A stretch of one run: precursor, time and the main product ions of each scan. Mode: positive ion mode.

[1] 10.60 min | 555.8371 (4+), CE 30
{"masses": [155.0991, 164.1045, 168.1069, 175.0964, 177.1121, 178.1153, 190.1201, 199.1252, 199.6270, 221.1385, 221.6403, 237.0758, 243.1515, 265.1648, 281.1019, 283.1754, 327.2018, 371.2282],
 "heights": [28, 10, 15, 9, 100, 7, 8, 46, 7, 50, 9, 13, 17, 13, 7, 12, 10, 8]}

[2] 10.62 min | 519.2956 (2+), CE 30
{"masses": [73.0289, 87.0442, 88.0232, 89.0598, 103.0391, 110.0362, 110.5379, 133.0859, 149.0232, 177.1120, 193.0495, 237.0759, 281.1021, 317.1600, 325.1283, 369.1550, 502.2701, 510.7830],
 "heights": [10, 13, 9, 75, 9, 100, 12, 43, 9, 12, 23, 15, 25, 8, 19, 15, 16, 15]}

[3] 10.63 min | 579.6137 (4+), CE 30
{"masses": [168.1071, 177.1123, 199.1255, 199.6272, 207.6386, 221.1388, 221.6401, 229.6522, 243.1520, 251.6647, 265.1651, 270.8399, 273.6779, 283.1755, 285.5158, 295.6913, 300.1913, 353.2169],
 "heights": [11, 100, 40, 9, 12, 65, 12, 21, 27, 21, 15, 12, 16, 12, 9, 10, 9, 9]}

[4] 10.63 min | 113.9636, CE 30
{"masses": [50.9552, 51.7508, 57.7741, 62.7947, 67.8191, 67.8232, 84.8345, 89.9402, 90.3649, 97.4218, 97.4284],
 "heights": [16, 15, 15, 17, 50, 100, 17, 18, 19, 36, 43]}

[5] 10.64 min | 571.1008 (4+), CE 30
{"masses": [164.1045, 168.1071, 175.0967, 177.1123, 190.1202, 193.0497, 199.1254, 199.6271, 221.1387, 221.6402, 229.6519, 237.0761, 243.1517, 243.6532, 251.6652, 265.1647, 283.1753, 327.2018],
 "heights": [8, 14, 9, 100, 8, 10, 46, 8, 61, 10, 9, 13, 31, 9, 8, 16, 11, 9]}

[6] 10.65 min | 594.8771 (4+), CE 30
{"masses": [177.1122, 199.1252, 207.6390, 221.1387, 229.6518, 243.1516, 251.6650, 265.1649, 270.8403, 273.6782, 285.5154, 295.6915, 300.1914, 586.6155, 586.8658, 590.6217, 590.8712, 591.1231],
 "heights": [100, 34, 14, 57, 29, 26, 22, 18, 14, 18, 14, 12, 12, 23, 12, 17, 31, 20]}

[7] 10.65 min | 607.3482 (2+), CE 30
{"masses": [87.0441, 89.0597, 110.0362, 133.0859, 149.0234, 177.1121, 193.0495, 194.0528, 221.1385, 229.6520, 237.0758, 238.0792, 281.1019, 325.1283, 598.8355, 599.3365, 607.3510, 960.5943],
 "heights": [13, 54, 15, 37, 24, 12, 100, 6, 5, 5, 80, 7, 7, 5, 13, 6, 12, 9]}

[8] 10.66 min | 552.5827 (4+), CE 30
{"masses": [155.0990, 168.1068, 175.0969, 177.1123, 190.1203, 193.0494, 199.1253, 199.6276, 207.6389, 221.1385, 221.6401, 228.1283, 237.0763, 243.1516, 251.6648, 265.1647, 283.1749, 327.2021],
 "heights": [20, 12, 14, 100, 8, 21, 32, 7, 8, 50, 8, 7, 52, 21, 7, 18, 8, 8]}

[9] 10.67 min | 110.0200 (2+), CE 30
{"masses": [63.1564, 67.5092, 67.8200, 67.8241, 75.3182, 97.4201, 97.4271, 106.5971, 118.1884, 147.4657, 148.2643, 154.0582, 182.9344, 192.0238, 200.6285],
 "heights": [12, 11, 100, 24, 11, 20, 45, 13, 13, 11, 12, 12, 12, 12, 14]}

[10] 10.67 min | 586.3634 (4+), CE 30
{"masses": [168.1070, 175.0965, 177.1121, 193.0495, 199.1252, 207.6388, 221.1386, 229.6519, 237.0760, 243.1518, 251.6649, 265.1647, 270.8400, 273.6776, 281.1024, 283.1754, 285.5156, 300.1911],
 "heights": [10, 9, 100, 15, 43, 9, 71, 21, 29, 34, 15, 24, 11, 13, 16, 13, 12, 9]}

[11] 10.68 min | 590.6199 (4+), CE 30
{"masses": [175.0963, 177.1121, 193.0495, 199.1253, 207.6390, 221.1386, 229.6519, 237.0759, 238.0794, 243.1516, 251.6648, 265.1646, 270.8400, 273.6779, 283.1746, 285.5157, 295.6907, 343.1656],
 "heights": [11, 100, 39, 33, 12, 61, 24, 93, 15, 27, 21, 19, 11, 18, 11, 11, 11, 11]}

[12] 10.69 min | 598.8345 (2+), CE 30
{"masses": [87.0441, 88.0230, 89.0597, 102.0674, 110.0362, 131.0700, 133.0858, 149.0234, 177.1120, 193.0495, 194.0527, 199.1253, 221.1384, 237.0757, 238.0791, 281.1021, 325.1284, 960.5956],
 "heights": [15, 4, 58, 4, 20, 3, 37, 14, 14, 40, 3, 3, 6, 100, 9, 8, 4, 6]}

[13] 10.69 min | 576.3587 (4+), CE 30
{"masses": [168.1069, 175.0968, 177.1121, 193.0496, 199.1252, 221.1386, 229.6522, 237.0759, 243.1516, 251.6649, 258.6542, 265.1647, 273.6779, 281.1021, 283.1749, 572.1046, 572.3531, 572.6036],
 "heights": [12, 14, 100, 19, 28, 50, 18, 33, 18, 13, 11, 15, 14, 15, 13, 14, 18, 11]}

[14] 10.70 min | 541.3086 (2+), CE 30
{"masses": [87.0441, 88.0232, 89.0597, 103.0388, 110.0362, 110.5379, 133.0858, 149.0235, 176.0757, 177.1120, 193.0495, 237.0756, 281.1019, 325.1282, 369.1543, 524.2820, 532.7964, 533.2976],
 "heights": [21, 12, 98, 13, 100, 10, 55, 11, 8, 19, 24, 14, 27, 20, 14, 14, 17, 8]}

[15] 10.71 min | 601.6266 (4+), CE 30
{"masses": [175.0966, 177.1121, 199.1253, 207.6386, 221.1384, 221.6401, 229.6520, 243.1516, 251.6649, 265.1647, 270.8395, 273.6778, 283.1750, 285.5152, 295.6915, 299.1393, 305.8669, 314.8663],
 "heights": [10, 100, 36, 14, 55, 10, 21, 25, 18, 17, 11, 18, 11, 12, 13, 38, 9, 11]}

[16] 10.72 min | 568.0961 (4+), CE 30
{"masses": [168.1069, 175.0965, 177.1121, 191.0914, 193.0499, 199.1253, 221.1385, 221.6403, 228.1291, 229.6519, 237.0762, 243.1518, 251.6650, 265.1643, 281.1021, 283.1752, 285.5158, 325.1285],
 "heights": [9, 15, 100, 13, 33, 32, 54, 12, 10, 14, 42, 25, 13, 21, 31, 16, 10, 58]}

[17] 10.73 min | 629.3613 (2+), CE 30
{"masses": [87.0442, 89.0598, 110.0363, 133.0859, 149.0234, 177.1122, 193.0496, 194.0530, 221.1385, 237.0759, 238.0795, 281.1022, 325.1285, 369.1544, 620.8488, 621.3506, 629.3621, 1004.6233],
 "heights": [13, 54, 18, 38, 20, 15, 87, 6, 7, 100, 10, 8, 5, 4, 12, 5, 18, 9]}

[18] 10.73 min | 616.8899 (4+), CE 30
{"masses": [177.1122, 199.1254, 221.1385, 229.6521, 243.1515, 251.6651, 265.1647, 273.6777, 283.1748, 300.1909, 608.3804, 608.6282, 608.8798, 612.6357, 612.8857, 613.1359, 613.3864, 758.1449],
 "heights": [100, 34, 50, 22, 24, 20, 15, 16, 12, 13, 14, 23, 18, 26, 52, 28, 11, 11]}

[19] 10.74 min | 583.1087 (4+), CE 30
{"masses": [164.1049, 168.1068, 175.0967, 177.1123, 193.0496, 199.1254, 207.6391, 221.1387, 221.6407, 229.6519, 235.1181, 237.0759, 243.1517, 251.6657, 265.1651, 273.6777, 327.2021, 930.5508],
 "heights": [9, 12, 15, 100, 29, 33, 12, 58, 11, 18, 10, 82, 27, 14, 14, 16, 9, 9]}

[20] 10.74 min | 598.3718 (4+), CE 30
{"masses": [175.0966, 177.1122, 193.0496, 199.1252, 207.6389, 221.1386, 229.6519, 237.0761, 243.1516, 251.6651, 265.1647, 273.6782, 281.1024, 283.1756, 589.8613, 594.1158, 594.3667, 594.6172],
 "heights": [12, 100, 19, 33, 10, 53, 17, 37, 20, 16, 16, 11, 19, 12, 10, 21, 27, 11]}

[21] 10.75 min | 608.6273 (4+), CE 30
{"masses": [175.0967, 177.1122, 180.1020, 182.0812, 193.0498, 199.1254, 221.1387, 221.6406, 229.6520, 237.0761, 243.1516, 251.6647, 265.1648, 273.6777, 287.1394, 303.1707, 317.1501, 484.2446],
 "heights": [5, 44, 100, 6, 5, 17, 26, 5, 8, 9, 12, 7, 7, 5, 7, 78, 6, 41]}

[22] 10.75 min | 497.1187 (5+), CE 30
{"masses": [177.1122, 199.1253, 207.6391, 221.1387, 221.6403, 229.6519, 243.1520, 251.6650, 265.1649, 270.8402, 273.6779, 283.1752, 285.5156, 295.6926, 300.1919, 309.1917, 317.7049, 327.2018],
 "heights": [100, 44, 10, 65, 10, 21, 27, 15, 20, 13, 14, 11, 10, 11, 10, 11, 10, 10]}

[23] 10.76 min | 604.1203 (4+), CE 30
{"masses": [168.1069, 175.0966, 177.1123, 177.6137, 178.1155, 190.1203, 199.1254, 199.6271, 221.1387, 221.6404, 229.6523, 243.1518, 243.6532, 265.1649, 270.8403, 283.1753, 309.1916, 327.2017],
 "heights": [12, 10, 100, 6, 7, 7, 41, 10, 63, 11, 10, 29, 8, 20, 8, 11, 8, 7]}

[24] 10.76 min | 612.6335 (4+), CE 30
{"masses": [177.1122, 193.0497, 199.1253, 207.6389, 221.1387, 221.6403, 229.6520, 237.0760, 238.0795, 243.1519, 251.6649, 265.1647, 273.6781, 281.1024, 283.1752, 285.5154, 295.6913, 300.1912],
 "heights": [58, 26, 22, 7, 36, 7, 11, 100, 14, 15, 10, 9, 9, 9, 8, 7, 6, 7]}

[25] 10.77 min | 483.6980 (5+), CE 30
{"masses": [168.1071, 175.0964, 177.1123, 177.6142, 180.1019, 182.0812, 190.1204, 199.1253, 221.1387, 243.1520, 265.1647, 283.1750, 287.1396, 317.1505, 327.2015, 359.1605, 361.1777, 459.2815],
 "heights": [18, 7, 100, 8, 35, 13, 7, 41, 54, 25, 18, 11, 39, 18, 8, 27, 12, 7]}

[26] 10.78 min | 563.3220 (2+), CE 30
{"masses": [87.0442, 88.0232, 89.0598, 103.0389, 110.0362, 110.5379, 133.0859, 149.0233, 177.1122, 193.0495, 237.0757, 281.1020, 325.1287, 369.1547, 391.7130, 546.2952, 554.8101, 555.3108],
 "heights": [23, 13, 87, 14, 100, 10, 56, 9, 17, 27, 14, 28, 18, 12, 8, 9, 16, 8]}

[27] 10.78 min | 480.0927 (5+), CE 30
{"masses": [168.1072, 175.0968, 177.1122, 178.1156, 193.0498, 199.1249, 221.1384, 221.6393, 243.1515, 265.1642, 283.1757, 327.2012, 371.2290, 415.2551, 476.5461, 591.3632, 635.0685, 635.3885],
 "heights": [13, 8, 100, 7, 7, 31, 44, 6, 11, 8, 11, 9, 7, 7, 6, 7, 7, 9]}

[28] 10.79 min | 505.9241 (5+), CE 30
{"masses": [177.1121, 199.1252, 199.6274, 221.1386, 221.6404, 229.6521, 243.1516, 251.6647, 265.1648, 270.8398, 273.6777, 283.1747, 285.5164, 295.6909, 317.7042, 499.1134, 499.3154, 591.3635],
 "heights": [100, 42, 10, 57, 9, 15, 23, 17, 15, 12, 10, 11, 10, 10, 10, 9, 15, 9]}

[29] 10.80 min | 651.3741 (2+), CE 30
{"masses": [110.0362, 133.0859, 149.0233, 177.1120, 193.0495, 194.0529, 221.1383, 237.0758, 238.0792, 251.6648, 281.1020, 325.1284, 369.1545, 633.8558, 642.8614, 643.3636, 651.3749, 1048.6472],
 "heights": [17, 37, 20, 12, 73, 6, 5, 100, 8, 5, 9, 6, 5, 5, 14, 6, 21, 7]}

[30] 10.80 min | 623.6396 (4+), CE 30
{"masses": [175.0966, 177.1121, 199.1253, 207.6387, 221.1385, 221.6404, 229.6519, 243.1514, 251.6648, 256.1643, 265.1644, 270.8400, 273.6776, 283.1750, 285.5156, 295.6917, 300.1913, 327.2012],
 "heights": [11, 100, 34, 17, 55, 10, 24, 29, 27, 9, 17, 9, 17, 13, 14, 12, 10, 8]}

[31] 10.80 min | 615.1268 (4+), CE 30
{"masses": [175.0966, 177.1122, 190.1196, 193.0494, 199.1253, 199.6272, 207.6386, 221.1386, 221.6402, 229.6517, 237.0759, 238.0793, 243.1516, 243.6530, 265.1645, 283.1747, 309.1922, 327.2017],
 "heights": [10, 100, 10, 19, 45, 9, 8, 69, 12, 11, 44, 15, 28, 9, 21, 10, 8, 7]}

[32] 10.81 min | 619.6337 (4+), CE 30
{"masses": [175.0965, 177.1122, 199.1252, 207.6389, 221.1385, 221.6403, 229.6519, 237.0760, 243.1518, 251.6648, 265.1645, 270.8398, 273.6776, 283.1750, 285.5157, 295.6914, 616.1299, 616.3778],
 "heights": [12, 100, 37, 12, 56, 9, 21, 17, 30, 16, 22, 12, 14, 12, 14, 11, 13, 9]}

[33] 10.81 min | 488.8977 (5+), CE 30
{"masses": [168.1069, 175.0962, 175.6123, 177.1121, 177.6145, 178.1154, 190.1204, 199.1252, 199.6266, 221.1385, 221.6403, 243.1521, 265.1653, 283.1755, 327.2018, 371.2291, 415.2549, 459.2818],
 "heights": [16, 8, 5, 100, 9, 8, 9, 40, 8, 45, 8, 17, 7, 12, 8, 8, 9, 5]}

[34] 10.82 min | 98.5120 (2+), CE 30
{"masses": [55.0547, 57.9355, 61.6515, 67.8004, 70.0655, 72.9376, 79.0544, 81.0700, 87.0039, 90.9478, 97.0101, 98.5116, 100.2135, 113.9636, 118.1783, 125.8395, 131.9737, 134.2273],
 "heights": [11, 20, 8, 61, 10, 27, 23, 100, 20, 9, 7, 9, 8, 30, 9, 8, 8, 8]}

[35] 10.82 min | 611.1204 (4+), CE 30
{"masses": [168.1068, 175.0965, 177.1122, 180.1020, 181.1055, 190.1203, 199.1251, 199.6269, 221.1385, 221.6404, 237.0758, 243.1516, 243.6522, 265.1646, 283.1748, 303.1708, 304.1737, 485.2454],
 "heights": [13, 13, 100, 29, 16, 8, 40, 8, 57, 11, 12, 20, 9, 16, 13, 16, 14, 15]}

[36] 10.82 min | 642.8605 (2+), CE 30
{"masses": [89.0598, 102.0676, 110.0362, 131.0701, 133.0858, 149.0234, 177.1121, 193.0495, 199.1255, 206.0817, 221.1383, 229.6519, 237.0758, 238.0791, 281.1019, 325.1287, 369.1553, 1048.6483],
 "heights": [46, 3, 23, 3, 35, 13, 14, 35, 3, 4, 6, 3, 100, 8, 9, 4, 4, 7]}

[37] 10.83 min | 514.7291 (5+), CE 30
{"masses": [177.1121, 199.1252, 221.1385, 221.6401, 229.6520, 243.1516, 251.6647, 265.1646, 270.8398, 273.6777, 283.1748, 285.5158, 300.1910, 314.8664, 508.1196, 508.3204, 591.3623, 635.3883],
 "heights": [100, 40, 63, 10, 17, 24, 17, 18, 12, 15, 11, 12, 14, 10, 10, 11, 9, 9]}

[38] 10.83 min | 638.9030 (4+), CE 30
{"masses": [177.1121, 199.1252, 207.6387, 221.1385, 229.6518, 243.1517, 251.6647, 265.1646, 273.6781, 295.6911, 630.3909, 630.6414, 630.8920, 634.6481, 634.8977, 635.1477, 635.3966, 638.9056],
 "heights": [100, 35, 13, 62, 24, 24, 26, 19, 18, 13, 13, 24, 14, 35, 73, 32, 19, 16]}

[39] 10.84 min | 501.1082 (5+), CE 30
{"masses": [175.0966, 177.1122, 177.6136, 178.1154, 190.1200, 199.1253, 199.6274, 221.1387, 221.6400, 229.6517, 239.1491, 243.1516, 243.6533, 265.1647, 283.1755, 327.2006, 371.2284, 503.3095],
 "heights": [7, 100, 6, 7, 8, 38, 10, 50, 7, 8, 5, 23, 5, 16, 10, 8, 6, 5]}

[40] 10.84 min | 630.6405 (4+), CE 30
{"masses": [175.0968, 177.1122, 193.0500, 199.1253, 207.6389, 221.1387, 221.6406, 229.6522, 237.0760, 243.1517, 251.6644, 265.1646, 270.8403, 273.6778, 283.1758, 325.1279, 627.1359, 627.3859],
 "heights": [11, 100, 10, 40, 14, 60, 9, 20, 10, 29, 18, 20, 10, 13, 10, 12, 16, 11]}

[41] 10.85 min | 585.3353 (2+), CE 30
{"masses": [87.0442, 88.0232, 89.0598, 103.0389, 110.0363, 110.5380, 133.0859, 149.0234, 177.1122, 193.0496, 237.0760, 281.1021, 325.1284, 369.1542, 369.6991, 568.3083, 576.8226, 577.3229],
 "heights": [24, 13, 93, 14, 100, 8, 61, 12, 20, 26, 16, 27, 19, 11, 9, 9, 21, 9]}

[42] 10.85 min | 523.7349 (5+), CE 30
{"masses": [199.1254, 207.6390, 221.1387, 229.6517, 243.1519, 251.6651, 265.1650, 270.8405, 273.6779, 283.1754, 285.5157, 300.1918, 314.8667, 317.7052, 516.7237, 516.9241, 517.1255, 591.3616],
 "heights": [67, 20, 100, 33, 40, 26, 28, 15, 26, 19, 23, 17, 16, 16, 16, 19, 17, 15]}

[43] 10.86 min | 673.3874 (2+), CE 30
{"masses": [110.0362, 133.0858, 149.0233, 177.1121, 193.0495, 194.0529, 221.1385, 237.0758, 238.0791, 251.6649, 281.1022, 325.1281, 369.1543, 655.8688, 664.8743, 665.3762, 673.3878, 1092.6747],
 "heights": [20, 33, 18, 11, 58, 5, 5, 100, 9, 3, 9, 6, 4, 4, 11, 6, 23, 7]}

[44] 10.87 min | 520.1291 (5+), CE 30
{"masses": [199.1252, 207.6387, 221.1385, 221.6408, 229.6515, 243.1515, 251.6645, 256.1642, 265.1647, 270.8400, 273.6784, 283.1754, 285.5162, 295.6909, 300.1917, 309.1911, 317.7043, 353.2172],
 "heights": [66, 22, 100, 14, 31, 49, 27, 16, 36, 20, 24, 21, 26, 17, 15, 14, 14, 14]}

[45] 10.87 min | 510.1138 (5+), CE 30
{"masses": [175.0965, 177.1121, 177.6140, 190.1198, 199.1252, 199.6266, 207.6394, 221.1385, 221.6401, 229.6521, 243.1516, 243.6532, 265.1642, 283.1749, 327.2017, 371.2281, 415.2543, 459.2802],
 "heights": [7, 100, 6, 10, 43, 9, 6, 57, 12, 9, 27, 7, 18, 13, 8, 7, 6, 6]}

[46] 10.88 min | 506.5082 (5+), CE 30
{"masses": [175.0965, 177.1121, 178.1158, 190.1197, 199.1252, 199.6271, 207.0653, 208.0687, 221.1385, 221.6404, 243.1514, 265.1645, 283.1752, 327.2014, 371.2263, 415.2539, 489.2328, 490.2365],
 "heights": [4, 45, 3, 3, 16, 3, 100, 11, 20, 3, 6, 5, 5, 4, 3, 3, 19, 7]}

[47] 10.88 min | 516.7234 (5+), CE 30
{"masses": [177.1121, 178.1149, 199.1252, 199.6269, 207.6380, 221.1384, 221.6408, 229.6513, 243.1516, 251.6647, 256.1646, 265.1644, 270.8407, 273.6774, 283.1749, 285.5152, 300.1910, 327.2011],
 "heights": [100, 8, 39, 10, 10, 62, 9, 17, 31, 14, 8, 18, 11, 9, 10, 9, 9, 8]}

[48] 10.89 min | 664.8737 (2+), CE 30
{"masses": [102.0676, 110.0362, 117.0909, 131.0701, 133.0859, 149.0234, 177.1121, 193.0495, 199.1252, 221.1384, 229.6517, 237.0758, 238.0792, 251.6643, 281.1021, 325.1283, 369.1536, 1092.6748],
 "heights": [5, 22, 5, 4, 50, 11, 19, 33, 4, 8, 4, 100, 9, 4, 10, 5, 5, 6]}

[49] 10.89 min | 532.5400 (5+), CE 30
{"masses": [199.1251, 207.6388, 221.1385, 221.6399, 229.6519, 243.1516, 251.6644, 265.1646, 270.8401, 273.6777, 283.1749, 285.5155, 295.6909, 317.7049, 339.7173, 525.5296, 525.7303, 525.9304],
 "heights": [65, 17, 100, 17, 30, 37, 30, 27, 17, 24, 19, 22, 16, 19, 16, 18, 29, 28]}

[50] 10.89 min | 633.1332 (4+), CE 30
{"masses": [175.0963, 177.1121, 177.6134, 178.1155, 190.1197, 193.0495, 199.1252, 199.6267, 219.1234, 221.1385, 221.6400, 237.0763, 243.1515, 243.6536, 265.1646, 281.1017, 283.1748, 327.2014],
 "heights": [13, 100, 8, 6, 11, 6, 42, 8, 7, 58, 10, 14, 24, 7, 12, 7, 11, 7]}

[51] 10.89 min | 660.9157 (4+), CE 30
{"masses": [199.1254, 221.1386, 229.6517, 243.1514, 251.6647, 265.1643, 273.6779, 300.1912, 320.5420, 652.4039, 652.6559, 652.9051, 656.6616, 656.9108, 657.1605, 657.4101, 660.9198, 802.1702],
 "heights": [47, 76, 30, 25, 34, 22, 25, 20, 18, 19, 27, 19, 57, 100, 70, 30, 35, 21]}

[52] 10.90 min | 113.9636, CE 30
{"masses": [67.9093, 92.2146, 97.4255],
 "heights": [100, 11, 48]}

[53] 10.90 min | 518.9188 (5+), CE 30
{"masses": [178.1152, 190.1201, 199.1254, 199.6274, 207.6392, 219.1229, 221.1386, 221.6407, 229.6511, 243.1518, 251.6642, 265.1649, 283.1753, 309.1906, 327.2014, 371.2285, 415.2549, 459.2822],
 "heights": [11, 17, 74, 12, 8, 8, 100, 19, 10, 38, 8, 32, 21, 11, 14, 12, 10, 9]}

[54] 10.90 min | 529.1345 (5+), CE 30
{"masses": [190.1202, 199.1253, 207.6387, 221.1387, 221.6401, 229.6517, 243.1514, 251.6648, 265.1648, 270.8402, 273.6777, 283.1755, 285.5156, 295.6918, 300.1915, 314.8662, 327.2015, 353.2168],
 "heights": [12, 65, 19, 100, 21, 34, 49, 30, 28, 19, 23, 17, 19, 22, 19, 16, 13, 13]}

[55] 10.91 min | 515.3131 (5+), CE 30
{"masses": [177.1122, 177.6139, 178.1157, 190.1203, 199.1254, 199.6268, 221.1386, 221.6402, 239.1494, 243.1519, 243.6526, 265.1648, 283.1749, 309.1922, 327.2020, 371.2279, 415.2544, 459.2802],
 "heights": [100, 6, 6, 7, 38, 8, 48, 10, 4, 16, 5, 12, 12, 5, 9, 7, 6, 5]}

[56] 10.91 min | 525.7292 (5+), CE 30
{"masses": [199.1255, 199.6272, 207.6382, 221.1387, 221.6405, 229.6521, 243.1516, 243.6536, 251.6648, 265.1653, 270.8392, 273.6784, 283.1754, 285.5153, 295.6906, 309.1909, 327.2023, 353.2159],
 "heights": [66, 13, 14, 100, 17, 18, 48, 12, 25, 26, 12, 14, 17, 17, 14, 10, 13, 10]}

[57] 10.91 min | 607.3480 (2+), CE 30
{"masses": [87.0442, 88.0232, 89.0598, 103.0390, 110.0363, 110.5380, 133.0859, 149.0234, 177.1121, 180.1018, 193.0497, 237.0758, 281.1022, 303.1705, 305.1497, 325.1281, 369.1548, 598.8361],
 "heights": [18, 13, 73, 10, 100, 8, 52, 10, 18, 28, 25, 13, 26, 21, 11, 18, 9, 18]}

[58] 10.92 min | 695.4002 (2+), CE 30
{"masses": [110.0363, 133.0859, 149.0235, 177.1122, 193.0496, 194.0530, 221.1389, 229.6519, 237.0759, 238.0793, 281.1021, 325.1288, 369.1547, 677.8832, 686.8879, 687.3894, 695.4011, 1136.7002],
 "heights": [20, 36, 21, 12, 66, 4, 5, 4, 100, 9, 10, 5, 6, 4, 10, 6, 28, 6]}

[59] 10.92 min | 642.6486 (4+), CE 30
{"masses": [177.1122, 180.1016, 193.0496, 199.1254, 221.1386, 229.6526, 237.0761, 243.1517, 251.6652, 265.1644, 281.1016, 325.1279, 634.3877, 638.1435, 638.3929, 638.6441, 638.8951, 642.6496],
 "heights": [100, 15, 23, 27, 49, 16, 29, 16, 14, 15, 15, 20, 13, 30, 52, 26, 15, 38]}

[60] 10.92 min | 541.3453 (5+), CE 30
{"masses": [199.1253, 207.6389, 221.1387, 229.6521, 243.1517, 251.6648, 265.1647, 270.8401, 273.6778, 283.1748, 285.5160, 295.6911, 305.8674, 317.7049, 534.3360, 534.5359, 534.7366, 537.9417],
 "heights": [60, 14, 100, 27, 39, 25, 27, 15, 21, 19, 14, 17, 15, 18, 23, 28, 30, 16]}

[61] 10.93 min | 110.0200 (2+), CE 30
{"masses": [67.9038, 75.0683, 84.5456, 97.4259, 179.3030, 180.8283, 192.5736],
 "heights": [100, 15, 13, 52, 13, 12, 17]}

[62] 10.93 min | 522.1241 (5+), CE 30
{"masses": [199.1252, 199.6269, 207.6386, 221.1389, 221.6400, 229.6522, 243.1514, 251.6644, 256.1640, 265.1648, 273.6782, 283.1747, 295.6917, 300.1911, 309.1916, 327.2021, 353.2169, 371.2290],
 "heights": [60, 16, 10, 100, 14, 19, 23, 16, 11, 30, 13, 20, 12, 14, 11, 11, 10, 12]}

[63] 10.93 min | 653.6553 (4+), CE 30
{"masses": [199.1254, 207.6390, 221.1387, 229.6522, 237.0752, 243.1515, 251.6650, 265.1650, 273.6777, 283.1751, 644.8970, 645.1451, 649.1507, 649.3991, 649.6486, 649.9027, 653.6566, 791.8237],
 "heights": [67, 20, 94, 32, 20, 37, 29, 23, 21, 24, 16, 29, 50, 97, 43, 31, 100, 17]}

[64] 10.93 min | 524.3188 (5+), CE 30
{"masses": [190.1203, 199.1254, 199.6273, 219.1235, 221.1386, 221.6405, 239.1492, 243.1517, 250.4887, 265.1647, 283.1750, 309.1911, 327.2017, 353.2177, 371.2283, 415.2537, 459.2800, 503.3060],
 "heights": [17, 88, 19, 10, 100, 15, 7, 38, 8, 26, 27, 14, 19, 8, 17, 12, 11, 10]}

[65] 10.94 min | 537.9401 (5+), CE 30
{"masses": [199.1254, 199.6270, 207.6392, 221.1387, 221.6406, 229.6521, 243.1517, 251.6650, 265.1647, 270.8401, 273.6777, 283.1756, 285.5152, 295.6917, 300.1909, 317.7029, 327.2015, 353.2191],
 "heights": [64, 19, 23, 100, 20, 37, 46, 29, 28, 20, 20, 20, 27, 20, 18, 16, 15, 14]}

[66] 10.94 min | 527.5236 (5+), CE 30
{"masses": [190.1198, 199.1255, 199.6272, 207.6386, 221.1387, 221.6404, 229.6522, 243.1516, 243.6522, 251.6644, 265.1650, 270.8404, 283.1754, 309.1915, 327.2021, 353.2187, 371.2291, 415.2533],
 "heights": [18, 81, 15, 13, 100, 18, 13, 44, 11, 11, 32, 8, 21, 12, 16, 9, 11, 11]}

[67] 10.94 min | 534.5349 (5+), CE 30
{"masses": [190.1199, 199.1254, 207.6390, 221.1387, 229.6519, 237.0763, 243.1517, 243.6541, 251.6649, 265.1648, 270.8405, 273.6779, 283.1754, 285.5141, 295.6910, 309.1906, 327.2016, 353.2169],
 "heights": [13, 72, 16, 100, 30, 24, 47, 14, 28, 31, 16, 20, 15, 18, 13, 13, 14, 13]}

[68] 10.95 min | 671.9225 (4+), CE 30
{"masses": [193.0497, 199.1253, 207.6387, 221.1386, 229.6519, 237.0760, 243.1516, 251.6650, 273.6778, 305.8665, 325.1288, 663.6607, 667.6690, 667.9185, 668.1679, 668.4187, 671.9260, 831.5245],
 "heights": [28, 38, 16, 67, 30, 44, 26, 28, 24, 18, 18, 25, 48, 100, 68, 36, 43, 18]}

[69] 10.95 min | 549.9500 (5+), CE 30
{"masses": [199.1254, 207.6390, 221.1386, 221.6405, 229.6521, 243.1518, 251.6646, 265.1646, 273.6784, 283.1754, 300.1918, 317.7045, 543.1403, 543.3410, 543.5419, 543.7411, 546.7476, 635.3907],
 "heights": [74, 20, 100, 19, 33, 42, 29, 29, 21, 20, 17, 16, 34, 43, 29, 17, 36, 17]}

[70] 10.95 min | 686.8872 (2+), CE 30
{"masses": [97.4245, 102.0676, 110.0363, 117.0908, 131.0700, 133.0859, 149.0235, 177.1120, 193.0495, 194.0532, 221.1384, 237.0758, 238.0793, 243.1519, 281.1018, 325.1281, 369.1544, 1136.6980],
 "heights": [3, 4, 25, 4, 3, 39, 16, 15, 40, 3, 8, 100, 8, 3, 18, 5, 4, 6]}

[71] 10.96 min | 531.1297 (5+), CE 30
{"masses": [190.1200, 199.1252, 207.6387, 221.1386, 221.6402, 229.6517, 243.1515, 251.6651, 265.1643, 270.8406, 273.6783, 283.1743, 285.5152, 295.6918, 300.1909, 309.1905, 314.8661, 327.2006],
 "heights": [13, 55, 11, 100, 11, 23, 38, 18, 26, 15, 11, 19, 12, 12, 12, 11, 10, 12]}

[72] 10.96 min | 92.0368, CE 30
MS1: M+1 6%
{"masses": [52.0188, 59.9308, 68.8442, 80.7666, 89.0019],
 "heights": [100, 36, 83, 33, 79]}

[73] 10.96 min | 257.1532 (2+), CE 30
{"masses": [55.0549, 60.0814, 67.0548, 67.8678, 69.0703, 81.0701, 85.0285, 88.0394, 95.0855, 105.0698, 107.0491, 109.1011, 144.1020, 147.5885, 154.5965, 161.6042, 162.1128, 168.6122],
 "heights": [19, 27, 21, 10, 22, 28, 100, 32, 21, 13, 13, 12, 12, 26, 25, 18, 50, 23]}

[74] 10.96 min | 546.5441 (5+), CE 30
{"masses": [199.1253, 199.6267, 207.6391, 221.1385, 229.6518, 243.1517, 251.6647, 265.1642, 270.8402, 273.6778, 283.1752, 285.5149, 295.6910, 300.1913, 309.1910, 314.8660, 317.7046, 353.2178],
 "heights": [54, 13, 19, 100, 33, 47, 28, 27, 20, 24, 16, 16, 17, 17, 14, 13, 16, 14]}

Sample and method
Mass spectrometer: Thermo Scientific Q Exactive Plus
